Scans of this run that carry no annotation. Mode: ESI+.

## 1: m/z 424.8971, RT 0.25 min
288.9217: 35, 220.9353: 37, 149.0832: 7, 117.1136: 6, 90.9770: 100, 85.8837: 6, 80.0087: 7

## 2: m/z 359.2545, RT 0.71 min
359.2549: 67, 331.2307: 5, 156.1387: 90, 144.1393: 14, 100.0759: 100

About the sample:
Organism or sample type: Cyanobacteria
MS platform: Q Exactive
Preparation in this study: Crude extract and SPE fractions of cyanobacterium; C18 Kinetex 100 x 2.1 mm 1.6 um column; Q Exactive positive mode data-dependent MS2 with varying top-N; 5 uL injection.
Sample: method: Q Exactive positive, data-dependent top 4
Title: Cyanobacteria 2286 metabolomics on Q Exactive
Tags: Cyanobacteria
Accession: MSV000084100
